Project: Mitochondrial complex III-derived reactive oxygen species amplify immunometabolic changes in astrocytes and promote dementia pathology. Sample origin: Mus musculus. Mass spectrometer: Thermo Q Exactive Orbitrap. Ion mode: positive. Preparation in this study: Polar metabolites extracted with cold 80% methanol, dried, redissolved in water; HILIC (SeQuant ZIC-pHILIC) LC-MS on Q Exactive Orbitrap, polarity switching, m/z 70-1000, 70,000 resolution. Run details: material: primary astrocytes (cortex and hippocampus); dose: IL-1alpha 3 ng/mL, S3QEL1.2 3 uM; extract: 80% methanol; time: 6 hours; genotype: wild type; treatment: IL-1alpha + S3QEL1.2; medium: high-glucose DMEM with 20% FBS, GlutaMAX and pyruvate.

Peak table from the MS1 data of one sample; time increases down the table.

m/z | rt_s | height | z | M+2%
126.091 | 722 | 3.7e4 | - | -
234.097 | 722 | 3.5e4 | - | -
705.115 | 722 | 3.1e4 | - | -
414.075 | 723 | 8.3e4 | - | -
384.056 | 723 | 7.3e4 | - | -
586.081 | 723 | 7.2e4 | - | -
118.090 | 723 | 5.4e4 | - | -
217.082 | 723 | 5.3e4 | - | -
780.090 | 723 | 5.2e4 | - | -
264.047 | 723 | 3.8e4 | - | -
256.006 | 723 | 3.4e4 | - | -
564.097 | 724 | 3.8e5 | 1 | -
519.126 | 724 | 3.1e5 | - | -
212.032 | 724 | 2.9e5 | - | -
183.061 | 724 | 1.4e5 | - | -
775.132 | 724 | 1.3e5 | - | -
267.097 | 724 | 1.1e5 | - | -
237.996 | 724 | 1.0e5 | - | -
468.182 | 724 | 9.5e4 | - | -
212.028 | 724 | 9.5e4 | - | -
166.054 | 724 | 9.1e4 | - | -
249.999 | 724 | 8.8e4 | - | -
661.055 | 724 | 7.2e4 | - | -
446.128 | 724 | 7.2e4 | - | -
118.082 | 724 | 6.1e4 | - | -
134.027 | 724 | 5.6e4 | - | -
312.002 | 724 | 4.9e4 | - | -
503.149 | 724 | 4.2e4 | - | -
263.049 | 724 | 3.9e4 | - | -
115.050 | 724 | 3.1e4 | - | -
216.014 | 725 | 4.7e5 | - | -
395.108 | 725 | 2.7e5 | - | -
656.096 | 725 | 2.4e5 | - | -
325.101 | 725 | 1.8e5 | - | -
434.110 | 725 | 1.5e5 | - | -
250.092 | 725 | 1.3e5 | - | -
136.048 | 725 | 7.0e4 | - | -
676.070 | 725 | 5.7e4 | - | -
763.598 | 725 | 4.7e4 | - | -
230.140 | 725 | 4.5e4 | - | -
815.692 | 725 | 4.3e4 | - | -
255.064 | 725 | 4.1e4 | - | -
329.004 | 725 | 4.0e4 | - | -
461.034 | 725 | 3.8e4 | - | -
213.040 | 726 | 4.1e5 | - | -
290.020 | 726 | 3.7e5 | - | -
639.071 | 726 | 3.7e5 | 1 | -
845.149 | 726 | 2.0e5 | 1 | -
195.016 | 726 | 1.7e5 | - | -
850.107 | 726 | 1.7e5 | - | -
343.112 | 726 | 1.3e5 | - | -
270.096 | 726 | 1.3e5 | - | -
867.130 | 726 | 8.2e4 | - | -
122.995 | 726 | 7.0e4 | - | -
706.536 | 726 | 6.3e4 | - | -
491.032 | 726 | 6.3e4 | - | -
227.060 | 726 | 5.7e4 | - | -
405.067 | 726 | 5.4e4 | - | -
510.027 | 726 | 5.1e4 | - | -
123.979 | 726 | 5.1e4 | - | -
467.043 | 726 | 4.6e4 | - | -
195.122 | 726 | 4.4e4 | - | -
188.091 | 726 | 4.1e4 | - | -
811.667 | 726 | 3.9e4 | - | -
759.571 | 726 | 3.8e4 | - | -
263.054 | 726 | 3.1e4 | - | -
114.066 | 728 | 4.9e5 | - | -
315.079 | 728 | 1.1e5 | - | -
812.612 | 728 | 9.2e4 | 1 | -
535.094 | 728 | 6.6e4 | - | -
520.129 | 728 | 5.5e4 | - | -
285.121 | 728 | 5.1e4 | - | -
340.123 | 728 | 4.7e4 | - | -
270.148 | 728 | 4.6e4 | - | -
261.108 | 728 | 4.3e4 | - | -
483.045 | 729 | 1.7e5 | - | -
194.032 | 729 | 1.2e5 | - | -
787.666 | 729 | 7.4e4 | - | -
325.042 | 729 | 6.9e4 | - | -
316.065 | 729 | 6.0e4 | - | -
184.082 | 729 | 5.3e4 | - | -
327.075 | 729 | 5.1e4 | - | -
275.038 | 729 | 4.8e4 | - | -
120.056 | 729 | 4.7e4 | - | -
838.628 | 729 | 4.1e4 | - | -
441.145 | 729 | 3.9e4 | - | -
304.161 | 729 | 3.5e4 | - | -
81.017 | 729 | 3.2e4 | - | -
84.508 | 729 | 3.2e4 | - | -
324.059 | 730 | 4.8e5 | 1 | -
826.189 | 730 | 1.2e5 | 1 | -
210.100 | 730 | 1.2e5 | - | -
263.087 | 730 | 1.1e5 | - | -
836.613 | 730 | 5.4e4 | - | -
285.069 | 730 | 4.8e4 | - | -
746.567 | 730 | 4.7e4 | - | -
262.139 | 730 | 4.2e4 | - | -
848.168 | 730 | 3.6e4 | - | -
263.123 | 731 | 3.3e5 | - | -
324.128 | 731 | 2.4e5 | 1 | -
291.155 | 731 | 1.5e5 | - | -
112.050 | 731 | 1.1e5 | - | -
314.084 | 731 | 5.8e4 | - | -
416.117 | 731 | 4.7e4 | - | -
752.557 | 731 | 4.2e4 | - | -
819.123 | 733 | 4.3e5 | 1 | 9
422.035 | 733 | 3.2e5 | 1 | -
271.035 | 733 | 1.7e5 | - | -
841.105 | 733 | 1.6e5 | 1 | -
637.136 | 733 | 7.7e4 | - | -
785.651 | 733 | 3.7e4 | - | -
405.009 | 734 | 2.0e5 | - | -
450.018 | 734 | 1.5e5 | - | -
652.052 | 734 | 1.2e5 | - | -
749.106 | 734 | 1.1e5 | - | -
616.044 | 734 | 1.0e5 | - | -
415.122 | 734 | 8.6e4 | - | -
863.086 | 734 | 4.7e4 | - | -
380.166 | 734 | 4.1e4 | - | -
338.076 | 735 | 2.0e5 | - | -
411.160 | 735 | 1.3e5 | - | -
381.150 | 735 | 1.2e5 | - | -
306.075 | 735 | 7.6e4 | - | -
351.040 | 735 | 7.0e4 | - | -
203.048 | 736 | 2.6e5 | - | -
293.097 | 736 | 1.6e5 | - | -
262.038 | 736 | 1.4e5 | - | -
250.038 | 736 | 5.9e4 | - | -
495.219 | 736 | 3.4e4 | - | -
706.064 | 737 | 3.7e5 | 1 | -
429.040 | 737 | 3.1e5 | 1 | -
221.076 | 737 | 1.9e5 | - | -
349.054 | 737 | 1.4e5 | - | -
137.046 | 737 | 1.2e5 | - | -
389.131 | 737 | 1.1e5 | - | -
248.087 | 737 | 9.3e4 | - | -
253.008 | 737 | 8.5e4 | - | -
241.048 | 737 | 8.0e4 | - | -
730.010 | 737 | 5.8e4 | - | -
160.060 | 737 | 5.8e4 | - | -
184.048 | 737 | 5.2e4 | - | -
210.133 | 737 | 4.6e4 | - | -
790.559 | 737 | 4.1e4 | - | -
385.127 | 737 | 3.9e4 | - | -
156.065 | 737 | 3.7e4 | - | -
335.073 | 739 | 5.0e5 | 1 | -
274.092 | 739 | 3.5e5 | 1 | -
292.102 | 739 | 3.3e5 | - | -
231.026 | 739 | 3.3e5 | - | -
182.081 | 739 | 2.0e5 | - | -
459.902 | 739 | 1.9e5 | - | -
248.052 | 739 | 1.2e5 | - | -
194.032 | 739 | 1.2e5 | - | -
247.047 | 739 | 1.2e5 | - | -
150.079 | 739 | 7.9e4 | - | -
244.033 | 739 | 7.4e4 | - | -
140.070 | 739 | 7.3e4 | - | -
271.105 | 739 | 4.9e4 | - | -
248.032 | 739 | 4.3e4 | - | -
304.078 | 739 | 4.2e4 | - | -
263.027 | 740 | 2.0e5 | - | -
203.006 | 740 | 1.5e5 | - | -
150.040 | 740 | 1.1e5 | - | -
348.070 | 740 | 9.0e4 | - | -
97.028 | 740 | 8.2e4 | - | -
122.027 | 740 | 6.8e4 | - | -
512.860 | 740 | 4.7e4 | - | -
301.984 | 740 | 4.1e4 | - | -
402.904 | 740 | 3.9e4 | - | -
250.047 | 740 | 3.8e4 | - | -
122.060 | 740 | 3.8e4 | - | -
150.055 | 740 | 3.6e4 | - | -
507.917 | 741 | 2.2e5 | - | -
418.864 | 741 | 9.4e4 | - | -
213.142 | 741 | 6.3e4 | - | -
498.877 | 741 | 4.1e4 | - | -
523.997 | 741 | 4.0e4 | - | -
147.025 | 741 | 3.7e4 | - | -
265.025 | 741 | 3.6e4 | - | -
335.063 | 741 | 3.5e4 | - | -
266.966 | 742 | 1.3e5 | - | -
316.906 | 742 | 8.1e4 | - | -
187.000 | 742 | 6.6e4 | - | -
686.844 | 742 | 5.4e4 | - | -
322.992 | 742 | 5.2e4 | - | -
194.048 | 742 | 5.2e4 | - | -
120.048 | 742 | 4.2e4 | - | -
238.071 | 742 | 4.0e4 | - | -
554.817 | 742 | 3.3e4 | - | -
447.067 | 743 | 3.5e5 | 1 | -
341.002 | 743 | 6.7e4 | - | -
616.759 | 743 | 4.5e4 | - | -
174.022 | 743 | 4.2e4 | - | -
228.232 | 743 | 4.1e4 | - | -
222.957 | 743 | 4.1e4 | - | -
75.013 | 743 | 3.1e4 | - | -
233.059 | 745 | 4.1e5 | - | -
300.983 | 745 | 3.0e5 | - | -
653.785 | 745 | 2.9e5 | - | -
100.021 | 745 | 2.7e5 | - | -
556.792 | 745 | 2.0e5 | - | -
213.987 | 745 | 1.8e5 | - | -
620.799 | 745 | 1.8e5 | - | -
88.039 | 745 | 1.6e5 | - | -
476.826 | 745 | 1.6e5 | - | -
636.758 | 745 | 1.3e5 | - | -
417.926 | 745 | 8.3e4 | - | -
181.037 | 745 | 6.8e4 | - | -
619.803 | 745 | 5.2e4 | - | -
469.105 | 745 | 5.1e4 | - | -
338.890 | 745 | 4.2e4 | - | -
302.923 | 745 | 3.8e4 | - | -
891.694 | 745 | 3.3e4 | - | -
191.066 | 746 | 3.5e5 | 1 | -
294.937 | 746 | 3.1e5 | - | -
392.914 | 746 | 3.0e5 | - | -
155.010 | 746 | 3.0e5 | - | -
573.819 | 746 | 2.7e5 | 1 | -
399.904 | 746 | 2.7e5 | - | -
311.964 | 746 | 2.5e5 | - | -
409.941 | 746 | 2.3e5 | - | -
605.894 | 746 | 1.7e5 | - | -
490.891 | 746 | 1.3e5 | - | -
514.836 | 746 | 1.2e5 | - | -
588.868 | 746 | 1.1e5 | - | -
703.871 | 746 | 1.0e5 | - | -
899.824 | 746 | 6.8e4 | - | -
475.843 | 746 | 5.9e4 | - | -
175.006 | 746 | 5.8e4 | - | -
120.966 | 746 | 5.3e4 | - | -
105.000 | 746 | 3.9e4 | - | -
91.058 | 746 | 3.7e4 | - | -
238.916 | 746 | 3.3e4 | - | -
353.920 | 747 | 4.1e5 | - | -
193.032 | 747 | 2.3e5 | - | -
801.847 | 747 | 8.5e4 | - | -
252.053 | 747 | 7.1e4 | - | -
147.026 | 747 | 4.8e4 | - | -
811.728 | 747 | 4.5e4 | - | -
127.050 | 747 | 4.5e4 | - | -
102.037 | 747 | 4.0e4 | - | -
264.029 | 747 | 3.3e4 | - | -
259.956 | 747 | 3.3e4 | - | -
196.036 | 748 | 7.9e4 | - | -
192.046 | 748 | 6.3e4 | - | -
320.934 | 748 | 5.8e4 | - | -
192.014 | 748 | 4.4e4 | - | -
794.702 | 748 | 4.4e4 | - | -
456.839 | 748 | 3.6e4 | - | -
170.011 | 748 | 3.5e4 | - | -
874.667 | 748 | 3.3e4 | - | -
395.876 | 749 | 1.5e5 | - | -
637.826 | 749 | 1.0e5 | - | -
300.084 | 749 | 9.9e4 | - | -
213.015 | 749 | 9.7e4 | - | -
337.893 | 749 | 7.5e4 | - | -
634.782 | 749 | 7.4e4 | - | -
172.037 | 749 | 7.2e4 | - | -
318.883 | 749 | 6.2e4 | - | -
81.033 | 749 | 3.4e4 | - | -
367.335 | 749 | 3.4e4 | - | -
119.083 | 749 | 3.2e4 | - | -
396.860 | 751 | 9.1e4 | - | -
493.853 | 751 | 7.4e4 | - | -
205.118 | 751 | 4.6e4 | - | -
230.042 | 751 | 3.8e4 | - | -
205.154 | 751 | 3.5e4 | - | -
684.254 | 751 | 3.2e4 | - | -
242.642 | 752 | 1.2e5 | 2 | -
531.863 | 752 | 1.1e5 | - | -
202.107 | 752 | 5.5e4 | - | -
183.076 | 752 | 3.3e4 | - | -
154.086 | 753 | 3.1e4 | - | -
200.031 | 754 | 7.4e4 | - | -
124.039 | 756 | 2.7e5 | - | -
190.071 | 756 | 1.9e5 | - | -
151.061 | 756 | 3.3e4 | - | -
165.066 | 756 | 3.1e4 | - | -
658.740 | 757 | 1.8e5 | - | -
145.049 | 757 | 1.6e5 | - | -
244.029 | 757 | 3.5e4 | - | -
260.053 | 758 | 2.4e5 | - | -
278.063 | 758 | 1.3e5 | - | -
480.936 | 758 | 5.0e4 | - | -
154.049 | 758 | 3.9e4 | - | -
382.959 | 758 | 3.9e4 | - | -
440.839 | 758 | 3.9e4 | - | -
718.707 | 758 | 3.2e4 | - | -
109.028 | 759 | 8.0e4 | - | -
994.107 | 759 | 7.8e4 | - | -
333.086 | 759 | 4.7e4 | - | -
220.081 | 760 | 7.4e4 | - | -
207.005 | 760 | 6.8e4 | - | -
441.110 | 760 | 6.5e4 | - | -
642.781 | 760 | 6.1e4 | - | -
422.882 | 760 | 5.1e4 | - | -
224.031 | 760 | 4.8e4 | - | -
175.144 | 762 | 4.4e5 | 1 | -
439.841 | 762 | 7.3e4 | - | -
225.016 | 762 | 4.2e4 | - | -
284.052 | 762 | 4.1e4 | - | -
629.840 | 762 | 3.8e4 | - | -
308.072 | 762 | 3.2e4 | - | -
993.906 | 763 | 1.1e5 | - | -
710.219 | 763 | 4.8e4 | - | -
306.118 | 764 | 6.0e4 | - | -
161.992 | 764 | 5.0e4 | - | -
828.254 | 764 | 3.7e4 | - | -
540.833 | 765 | 1.5e5 | - | -
562.154 | 765 | 1.1e5 | 1 | -
706.982 | 765 | 5.6e4 | - | -
262.139 | 765 | 5.5e4 | - | -
292.126 | 765 | 3.8e4 | - | -
440.846 | 765 | 3.7e4 | - | -
680.722 | 765 | 3.5e4 | - | -
283.018 | 767 | 2.1e5 | - | -
313.111 | 767 | 1.3e5 | - | -
578.774 | 767 | 1.3e5 | - | -
654.767 | 767 | 9.5e4 | - | -
261.037 | 768 | 3.7e5 | 1 | -
218.943 | 768 | 7.5e4 | - | -
993.104 | 768 | 5.0e4 | - | -
656.765 | 768 | 3.7e4 | - | -
993.706 | 769 | 1.9e5 | - | -
993.505 | 769 | 1.6e5 | - | -
993.305 | 769 | 1.1e5 | 1 | -
454.815 | 769 | 9.0e4 | - | -
367.134 | 769 | 8.8e4 | - | -
265.056 | 769 | 7.9e4 | - | -
290.145 | 769 | 6.0e4 | - | -
323.078 | 769 | 4.4e4 | - | -
437.133 | 770 | 7.8e4 | - | -
304.161 | 770 | 4.0e4 | - | -
539.836 | 770 | 3.8e4 | - | -
118.082 | 773 | 5.5e4 | - | -
557.860 | 773 | 5.5e4 | - | -
237.015 | 773 | 4.9e4 | - | -
118.083 | 773 | 4.6e4 | - | -
273.036 | 774 | 3.8e5 | 1 | -
219.005 | 774 | 5.6e4 | - | -
276.155 | 774 | 5.6e4 | - | -
290.063 | 774 | 5.1e4 | - | -
308.074 | 774 | 4.4e4 | - | -
210.100 | 774 | 3.1e4 | - | -
460.823 | 775 | 2.9e5 | - | -
358.875 | 775 | 2.3e5 | - | -
416.872 | 775 | 2.0e5 | - | -
240.925 | 775 | 1.8e5 | - | -
436.865 | 775 | 1.4e5 | - | -
338.901 | 775 | 8.2e4 | - | -
536.820 | 775 | 6.1e4 | - | -
145.097 | 775 | 5.9e4 | - | -
410.122 | 775 | 4.4e4 | - | -
476.798 | 775 | 3.9e4 | - | -
482.805 | 775 | 3.7e4 | - | -
436.878 | 775 | 3.6e4 | - | -
142.948 | 777 | 3.8e5 | - | -
313.029 | 777 | 1.5e5 | - | -
183.974 | 777 | 1.4e5 | - | -
291.047 | 777 | 1.1e5 | - | -
330.072 | 777 | 9.1e4 | - | -
158.922 | 777 | 6.4e4 | - | -
379.915 | 777 | 6.3e4 | - | -
204.153 | 778 | 1.4e5 | - | -
380.112 | 778 | 9.6e4 | - | -
380.857 | 778 | 6.0e4 | - | -
498.808 | 778 | 5.8e4 | - | -
180.032 | 778 | 3.4e4 | - | -
449.076 | 779 | 1.1e5 | - | -
262.906 | 779 | 9.6e4 | - | -
562.815 | 779 | 5.0e4 | - | -
676.752 | 779 | 4.9e4 | - | -
332.095 | 779 | 4.0e4 | - | -
455.089 | 779 | 3.5e4 | - | -
207.998 | 780 | 3.5e5 | - | -
88.039 | 780 | 1.2e5 | - | -
503.891 | 780 | 9.6e4 | - | -
525.873 | 780 | 5.5e4 | - | -
159.076 | 780 | 4.9e4 | - | -
229.980 | 780 | 4.1e4 | - | -
423.925 | 780 | 4.0e4 | - | -
292.102 | 781 | 1.8e5 | - | -
419.177 | 781 | 1.4e5 | - | -
309.129 | 781 | 9.2e4 | - | -
198.027 | 784 | 2.8e5 | - | -
567.969 | 784 | 5.6e4 | - | -
669.917 | 784 | 4.0e4 | - | -
847.862 | 784 | 3.6e4 | - | -
551.969 | 784 | 3.5e4 | - | -
529.986 | 785 | 4.5e5 | 1 | -
296.097 | 785 | 1.8e5 | 1 | -
693.011 | 785 | 8.2e4 | - | -
921.879 | 785 | 5.4e4 | - | -
272.052 | 785 | 4.1e4 | - | -
842.905 | 785 | 3.9e4 | - | -
647.935 | 785 | 3.8e4 | - | -
258.110 | 786 | 4.1e5 | - | -
747.907 | 786 | 1.8e5 | 1 | 20
296.001 | 786 | 4.0e4 | - | -
172.116 | 786 | 4.0e4 | - | -
